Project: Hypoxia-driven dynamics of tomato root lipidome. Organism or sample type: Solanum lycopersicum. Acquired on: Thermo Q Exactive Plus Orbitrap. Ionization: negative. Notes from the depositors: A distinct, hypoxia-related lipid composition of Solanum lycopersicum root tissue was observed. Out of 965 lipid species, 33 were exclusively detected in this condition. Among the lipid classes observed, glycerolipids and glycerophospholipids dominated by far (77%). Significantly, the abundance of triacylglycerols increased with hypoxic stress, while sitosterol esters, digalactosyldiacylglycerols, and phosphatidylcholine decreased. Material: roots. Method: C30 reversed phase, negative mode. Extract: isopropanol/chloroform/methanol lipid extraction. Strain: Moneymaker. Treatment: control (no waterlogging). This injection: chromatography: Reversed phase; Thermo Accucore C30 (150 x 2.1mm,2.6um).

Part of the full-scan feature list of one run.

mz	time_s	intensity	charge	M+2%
113.0223	1615	1.3e5	-	-
112.9809	1617	1.7e5	-	-
927.7309	1619	1.6e5	1	-
167.8334	1620	7.4e4	-	-
154.9728	1622	2.9e5	-	-
165.8366	1622	2.2e5	-	-
241.8565	1622	1.6e5	-	-
248.8496	1622	1.2e5	-	-
192.8899	1622	1.0e5	-	-
158.8923	1622	7.9e4	-	-
293.0495	1622	7.5e4	-	-
250.8474	1622	7.3e4	-	-
144.0268	1622	6.9e4	-	-
384.9357	1622	5.8e4	-	-
163.8395	1624	2.5e5	-	-
195.0246	1624	2.5e5	-	-
170.8325	1624	2.4e5	-	-
264.9347	1624	1.2e5	-	-
186.8875	1624	1.1e5	-	-
243.8537	1624	1.1e5	-	-
320.0602	1624	1.0e5	-	-
239.0598	1627	1.2e5	-	-
313.0791	1627	9.7e4	-	-
165.0401	1627	7.9e4	-	-
915.7305	1630	2.4e5	-	-
113.0232	1632	3.0e5	-	-
239.0597	1637	1.4e5	-	-
941.7459	1641	4.7e5	1	21
598.1918	1641	8.9e4	-	-
112.9977	1641	7.4e4	-	-
929.7460	1643	1.5e5	-	-
112.9807	1645	2.3e5	-	-
112.9801	1645	2.2e5	-	-
112.9445	1645	1.9e5	-	-
227.9816	1645	1.0e5	-	-
190.8797	1645	6.4e4	-	-
955.7615	1650	5.0e5	1	24
929.7460	1651	2.0e5	1	-
246.8525	1651	1.1e5	-	-
239.0597	1653	1.4e5	-	-
313.0789	1653	7.5e4	-	-
165.0401	1653	6.7e4	-	-
112.9454	1656	2.2e5	-	-
319.8730	1659	1.5e5	-	-
955.7615	1661	5.3e5	1	-
112.9977	1661	7.9e4	-	-
112.9803	1663	2.2e5	-	-
113.0237	1666	2.5e5	-	-
943.7616	1671	3.2e5	1	25
157.9000	1672	7.1e4	-	-
957.7773	1674	3.1e5	1	-
112.9458	1674	2.2e5	-	-
321.8701	1682	5.6e4	-	-
112.9806	1685	2.2e5	-	-
983.7931	1687	1.5e5	1	27
248.9729	1687	6.0e4	-	-
198.8804	1687	5.4e4	-	-
134.8935	1692	3.0e5	-	-
117.9351	1695	3.5e5	-	-
213.9103	1695	1.1e5	-	-
146.9224	1695	8.3e4	-	-
113.0229	1697	2.9e5	-	-
228.9057	1697	1.6e5	-	-
408.1725	1697	4.7e4	-	-
355.0739	1698	7.1e4	-	-
164.8882	1698	6.3e4	-	-
103.0387	1700	2.2e5	-	-
176.9125	1700	1.5e5	-	-
997.8082	1702	9.0e4	1	-
196.8784	1703	1.1e5	-	-
146.9225	1703	8.7e4	-	-
986.8120	1707	9.4e4	-	-
112.9806	1710	2.2e5	-	-
293.0494	1710	8.9e4	-	-
210.9161	1710	7.9e4	-	-
294.9505	1713	2.2e5	-	-
146.9226	1713	9.5e4	-	-
314.0974	1715	9.8e4	-	-
112.9977	1715	9.4e4	-	-
286.0272	1715	8.2e4	-	-
248.9739	1715	7.6e4	-	-
520.9103	1715	5.1e4	-	-
553.2055	1716	4.8e4	-	-
134.8935	1718	2.7e5	-	-
280.8986	1718	2.2e5	-	-
248.9710	1718	5.9e4	-	-
649.6511	1718	5.1e4	-	-
195.8790	1718	5.0e4	-	-
384.9356	1720	3.8e5	-	-
194.8776	1720	7.9e4	-	-
248.8316	1721	5.3e4	-	-
112.9802	1723	2.2e5	-	-
146.9225	1723	8.0e4	-	-
113.0241	1724	1.8e5	-	-
145.0496	1728	4.2e5	-	-
248.8350	1728	5.0e4	-	-
112.9449	1729	2.0e5	-	-
320.0601	1733	9.9e4	-	-
284.8672	1734	3.3e5	-	-
677.6823	1734	4.9e4	-	-
252.8772	1739	8.6e4	-	-
146.9222	1741	6.2e4	-	-
243.9531	1741	5.6e4	-	-
234.9237	1742	5.7e4	-	-
286.8655	1744	2.3e5	-	-
288.8651	1746	3.8e5	-	-
195.0245	1747	4.4e5	-	-
113.0236	1747	2.4e5	-	-
292.8681	1747	2.4e5	-	-
248.9468	1747	7.0e4	-	-
162.8875	1747	5.3e4	-	-
170.9433	1749	1.4e5	-	-
144.0267	1749	1.3e5	-	-
257.8191	1749	1.3e5	-	-
129.9746	1749	1.2e5	-	-
255.8763	1749	8.7e4	-	-
248.9739	1749	7.6e4	-	-
193.8788	1749	6.9e4	-	-
259.8159	1749	6.2e4	-	-
119.9457	1749	6.1e4	-	-
249.0866	1749	5.6e4	-	-
285.0319	1749	5.5e4	-	-
146.9649	1750	1.9e5	-	-
255.8223	1750	1.1e5	-	-
112.9810	1752	2.4e5	-	-
289.8665	1752	2.3e5	-	-
160.9174	1752	1.1e5	-	-
248.8314	1752	4.8e4	-	-
287.8663	1754	3.5e5	-	-
256.8751	1754	9.6e4	-	-
194.8531	1754	6.4e4	-	-
254.8755	1754	5.1e4	-	-
258.8758	1755	1.1e5	-	-
118.0286	1755	5.6e4	-	-
134.8935	1760	3.5e5	-	-
113.0240	1760	1.7e5	-	-
206.8503	1762	5.5e5	-	-
112.9458	1762	2.0e5	-	-
257.8765	1762	5.2e4	-	-
182.8608	1770	1.2e5	-	-
139.0026	1771	9.8e4	-	-
146.9225	1771	5.3e4	-	-
178.8583	1773	1.9e5	-	-
193.8542	1773	5.3e4	-	-
260.8779	1773	5.1e4	-	-
425.4003	1775	8.3e4	-	-
216.8481	1776	1.3e5	-	-
176.8583	1778	1.4e5	-	-
213.8467	1778	1.3e5	-	-
174.8601	1780	1.8e5	-	-
179.8595	1780	1.1e5	-	-
182.8561	1780	9.7e4	-	-
211.8503	1781	3.0e5	-	-
214.8511	1783	3.7e5	-	-
483.1957	1783	8.1e4	-	-
196.8540	1784	7.6e4	-	-
369.2430	1784	5.7e4	-	-
138.0186	1788	4.3e5	-	-
177.8592	1788	2.2e5	-	-
115.0023	1788	5.5e4	-	-
208.8483	1789	4.4e5	-	-
214.8460	1789	3.0e5	-	-
180.8587	1789	2.7e5	-	-
112.9977	1789	6.5e4	-	-
433.3690	1789	5.0e4	-	-
211.8458	1791	1.1e5	-	-
311.1690	1791	7.6e4	-	-
523.5097	1791	6.7e4	-	-
195.0851	1791	5.3e4	-	-
495.4788	1794	8.4e4	-	-
180.8551	1794	6.2e4	-	-
190.8551	1794	4.8e4	-	-
551.5413	1796	4.8e4	-	-
537.5255	1799	5.9e4	1	-
212.8453	1801	1.1e5	-	-
439.4159	1801	8.8e4	-	-
467.4472	1801	8.5e4	-	-
233.1656	1801	7.3e4	-	-
179.8561	1801	4.9e4	-	-
136.8905	1802	1.0e5	-	-
453.4317	1802	8.7e4	-	-
112.9975	1802	7.7e4	-	-
325.1846	1804	7.3e4	-	-
313.2388	1806	1.4e5	-	-
158.8921	1806	6.0e4	-	-
395.1662	1807	1.4e5	-	-
165.0184	1807	1.0e5	-	-
519.1725	1807	8.4e4	-	-
300.9194	1809	9.1e4	-	-
509.4940	1809	7.6e4	1	-
371.2244	1810	4.1e5	-	-
112.9449	1810	2.1e5	-	-
112.9976	1810	7.8e4	-	-
369.2430	1810	7.0e4	-	-
184.8579	1810	4.7e4	-	-
341.2401	1812	1.6e5	-	-
397.3689	1812	5.5e4	-	-
141.0546	1812	4.9e4	-	-
112.9803	1814	2.1e5	-	-
180.0658	1814	4.9e4	-	-
158.8919	1815	5.6e4	-	-
113.0239	1819	1.7e5	-	-
481.4629	1819	9.5e4	-	-
112.9800	1820	2.0e5	-	-
113.0228	1822	2.8e5	-	-
200.8049	1822	7.2e4	-	-
339.2539	1822	4.7e4	-	-
181.8367	1823	4.5e5	-	-
416.2277	1823	2.5e5	-	-
163.1117	1823	7.2e4	-	-
359.1899	1825	3.2e5	-	-
361.1870	1825	1.1e5	-	-
422.1857	1825	7.5e4	-	-
222.0439	1825	5.8e4	-	-
113.0233	1828	2.8e5	-	-
160.8410	1828	2.0e5	-	-
139.0057	1828	8.5e4	-	-
124.9901	1830	1.4e5	-	-
397.1632	1830	9.6e4	-	-
146.0529	1830	4.7e4	-	-
179.8396	1831	4.6e5	-	-
193.8149	1831	2.8e5	-	-
372.2270	1831	7.5e4	-	-
164.8351	1831	6.0e4	-	-
203.7986	1831	6.0e4	-	-
137.0233	1833	2.1e5	-	-
295.1818	1833	8.3e4	-	-
265.1480	1833	5.4e4	-	-
218.8168	1835	2.5e5	-	-
367.9066	1835	2.5e5	-	-
111.0075	1836	7.0e4	-	-
385.2659	1836	5.9e4	-	-
158.8920	1836	5.6e4	-	-
339.2000	1836	5.5e4	-	-
242.1761	1836	4.9e4	-	-
162.8381	1838	1.7e5	-	-
386.2087	1838	7.3e4	-	-
119.1065	1840	1.5e5	-	-
183.8338	1841	1.5e5	-	-
196.8107	1841	1.1e5	-	-
417.2299	1841	5.3e4	-	-
239.0672	1843	1.2e5	-	-
158.8920	1843	5.9e4	-	-
187.1332	1843	4.9e4	-	-
121.0282	1844	3.7e5	-	-
112.9451	1844	2.3e5	-	-
112.9804	1846	2.2e5	-	-
360.1934	1846	7.8e4	-	-
395.9979	1849	5.9e4	-	-
321.8143	1849	5.7e4	-	-
158.8920	1853	6.2e4	-	-
241.7578	1853	5.7e4	-	-
213.1128	1853	4.7e4	-	-
220.8138	1854	2.7e5	-	-
112.9806	1854	2.3e5	-	-
112.9977	1854	9.5e4	-	-
165.0548	1854	6.1e4	-	-
232.9864	1856	2.0e5	-	-
277.8213	1857	1.9e5	-	-
427.2854	1859	6.0e4	-	-
215.1285	1859	5.0e4	-	-
207.1385	1862	3.2e5	-	-
138.0185	1864	4.4e5	-	-
112.9808	1864	2.6e5	-	-
158.8920	1864	7.1e4	-	-
211.0972	1864	5.1e4	-	-
353.2124	1865	2.6e5	-	-
459.2910	1867	6.7e4	-	-
127.0388	1869	1.1e5	-	-
297.9248	1869	6.4e4	-	-
165.9781	1869	5.6e4	-	-
222.8109	1870	9.7e4	-	-
239.1287	1870	8.4e4	-	-
112.9976	1870	6.5e4	-	-
112.9803	1875	2.9e5	-	-
112.9907	1875	7.4e4	-	-
158.8921	1875	6.9e4	-	-
351.1968	1875	5.0e4	-	-
595.8613	1875	4.7e4	-	-
481.8839	1877	7.5e4	-	-
319.8173	1877	5.9e4	-	-
221.0816	1878	5.2e4	-	-
297.8692	1878	4.8e4	-	-
255.9292	1878	4.7e4	-	-
145.0860	1880	1.7e5	-	-
313.9714	1880	6.8e4	-	-
113.0240	1882	1.7e5	-	-
354.2159	1883	7.9e4	-	-
162.0187	1885	1.4e5	-	-
193.0347	1887	4.9e4	-	-
112.9804	1890	2.5e5	-	-
152.0343	1890	1.7e5	-	-
257.8567	1890	8.0e4	-	-
215.0093	1890	7.1e4	-	-
211.8457	1891	5.3e4	-	-
271.8320	1893	5.3e4	-	-
527.8737	1895	1.8e5	-	-
112.9451	1896	2.7e5	-	-
161.0446	1896	5.1e4	-	-
112.9976	1898	8.1e4	-	-
439.8212	1898	5.9e4	-	-
327.2544	1898	5.5e4	-	-
112.9803	1904	2.7e5	-	-
158.8921	1904	7.0e4	-	-
139.0389	1908	4.7e4	-	-
227.9815	1911	1.6e5	-	-
151.0390	1911	7.9e4	-	-
194.0816	1913	3.6e5	-	-
208.1419	1913	5.8e4	-	-
368.9617	1914	6.9e4	-	-
459.8865	1917	1.6e5	-	-
208.0610	1917	5.5e4	-	-
611.5609	1917	4.7e4	-	-
112.9976	1921	8.6e4	-	-
583.5297	1921	5.9e4	-	-
177.0396	1924	4.9e4	-	-
528.8747	1926	8.2e4	-	-
112.9458	1927	2.5e5	-	-
219.8914	1927	4.9e4	-	-
112.9804	1929	2.8e5	-	-
279.0722	1929	5.7e4	-	-
112.9975	1930	8.2e4	-	-
460.8872	1934	6.5e4	-	-
145.0495	1935	4.2e5	-	-
158.8921	1935	8.4e4	-	-
112.9806	1942	3.0e5	-	-
158.8920	1942	8.6e4	-	-
138.0185	1943	4.3e5	-	-
528.4698	1943	4.9e4	-	-
408.1723	1945	6.2e4	-	-
211.8457	1947	5.6e4	-	-
112.9457	1948	2.8e5	-	-
158.8920	1950	7.5e4	-	-
323.0474	1950	5.1e4	-	-
113.0241	1953	1.6e5	-	-
527.4667	1953	8.9e4	-	-
407.1689	1955	2.5e5	-	-
413.8966	1955	1.5e5	-	-
484.2148	1956	4.9e4	-	-
112.9975	1961	7.5e4	-	-
127.0024	1961	5.8e4	-	-
166.0500	1961	5.8e4	-	-
158.8921	1969	7.7e4	-	-
155.0704	1969	6.5e4	-	-
112.9971	1971	8.4e4	-	-
112.9809	1979	2.9e5	-	-
207.8362	1981	1.8e5	-	-
158.8921	1981	8.7e4	-	-
414.8973	1984	5.1e4	-	-
112.9449	1987	2.9e5	-	-
158.8920	1989	9.1e4	-	-
145.0859	1990	1.8e5	-	-
205.8392	1992	1.9e5	-	-
242.0822	1992	7.8e4	-	-
112.9714	1994	4.8e4	-	-
112.9908	1999	7.3e4	-	-
159.0289	2003	5.2e4	-	-
145.0495	2005	3.9e5	-	-
112.9975	2007	1.1e5	-	-
113.0228	2010	3.6e5	-	-
311.2231	2010	5.1e4	-	-
112.9804	2016	2.9e5	-	-
112.9875	2018	2.8e5	-	-
100.9322	2023	5.4e5	-	-
158.8921	2023	9.6e4	-	-
159.1017	2028	6.6e4	-	-
112.9803	2029	2.9e5	-	-
158.8920	2034	8.1e4	-	-
113.0231	2036	3.7e5	-	-
112.9976	2039	1.0e5	-	-
658.3359	2041	5.9e4	-	-
555.4981	2042	7.6e4	-	-
473.1826	2044	1.5e5	-	-
112.9975	2049	8.7e4	-	-
438.2094	2050	2.7e5	-	-
345.9092	2050	7.7e4	-	-
261.1345	2050	6.1e4	-	-
309.2074	2052	7.3e4	-	-
475.1795	2054	5.6e4	-	-
174.0844	2054	4.9e4	-	-
197.0813	2057	6.3e4	-	-
113.0235	2060	3.3e5	-	-
158.8921	2060	9.5e4	-	-
128.0341	2060	7.4e4	-	-
112.9976	2060	7.4e4	-	-
144.0656	2062	1.7e5	-	-
112.9809	2063	3.1e5	-	-
112.9445	2065	2.7e5	-	-
100.9322	2067	5.1e5	-	-
113.0229	2067	3.3e5	-	-
112.9804	2067	3.0e5	-	-
212.8452	2067	5.5e4	-	-
137.0345	2068	6.3e4	-	-
158.8921	2080	9.2e4	-	-
112.9455	2083	3.1e5	-	-
112.9894	2085	2.4e5	-	-
112.9465	2086	1.6e5	-	-
152.9948	2088	7.0e4	-	-
209.8333	2088	6.4e4	-	-
113.0230	2091	3.8e5	-	-
